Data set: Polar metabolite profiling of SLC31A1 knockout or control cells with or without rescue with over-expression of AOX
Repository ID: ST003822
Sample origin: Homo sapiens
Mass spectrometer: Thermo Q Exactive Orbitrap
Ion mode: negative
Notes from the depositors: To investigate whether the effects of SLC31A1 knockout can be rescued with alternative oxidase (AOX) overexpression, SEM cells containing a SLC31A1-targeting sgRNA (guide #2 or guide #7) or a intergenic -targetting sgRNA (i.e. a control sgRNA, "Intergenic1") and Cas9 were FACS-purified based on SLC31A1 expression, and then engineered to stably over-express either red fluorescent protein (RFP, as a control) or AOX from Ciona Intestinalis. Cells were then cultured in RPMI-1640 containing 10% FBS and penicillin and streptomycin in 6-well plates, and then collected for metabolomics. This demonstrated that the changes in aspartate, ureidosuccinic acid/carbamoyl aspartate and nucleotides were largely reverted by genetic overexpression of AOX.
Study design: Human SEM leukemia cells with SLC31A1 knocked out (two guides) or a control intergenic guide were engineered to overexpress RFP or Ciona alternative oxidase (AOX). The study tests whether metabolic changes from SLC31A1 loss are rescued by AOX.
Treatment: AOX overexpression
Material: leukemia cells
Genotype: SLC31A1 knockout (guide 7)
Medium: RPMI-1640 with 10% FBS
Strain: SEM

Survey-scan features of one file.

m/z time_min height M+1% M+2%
200.984 4.21 2.3e6 - -
138.988 4.24 4.3e6 - -
87.996 4.24 2.5e6 - -
189.992 4.26 3.0e6 - -
154.996 4.26 2.9e6 - -
258.018 4.28 3.2e6 - -
257.994 4.29 1.8e7 - -
307.003 4.29 3.6e6 - -
215.988 4.29 2.7e6 - -
394.750 4.29 2.4e6 - -
178.988 4.29 1.9e6 - -
277.992 4.31 3.6e6 - -
153.993 4.31 1.2e7 17 -
172.023 4.31 9.3e6 - -
203.995 4.31 8.0e6 - -
214.987 4.31 4.3e6 - -
202.987 4.31 3.1e6 - -
795.942 4.31 1.9e6 - -
257.971 4.34 1.3e7 - -
170.995 4.34 9.2e6 - -
261.974 4.34 3.0e6 - -
123.986 4.34 3.0e6 - -
205.974 4.34 2.7e6 - -
197.481 4.34 2.6e6 - -
175.982 4.34 2.3e6 - -
257.954 4.36 1.0e7 - -
185.969 4.36 5.3e6 - -
394.757 4.36 3.9e6 - -
87.996 4.36 3.1e6 - -
197.977 4.36 2.7e6 - -
379.008 4.36 2.4e6 - -
153.992 4.39 9.7e6 - -
153.992 4.39 8.4e6 - -
258.010 4.41 9.1e6 - -
229.959 4.41 4.5e6 - -
321.985 4.41 3.6e6 - -
186.957 4.41 1.7e6 - -
94.996 4.43 4.7e6 - -
258.098 4.43 3.2e6 - -
234.970 4.43 1.9e6 - -
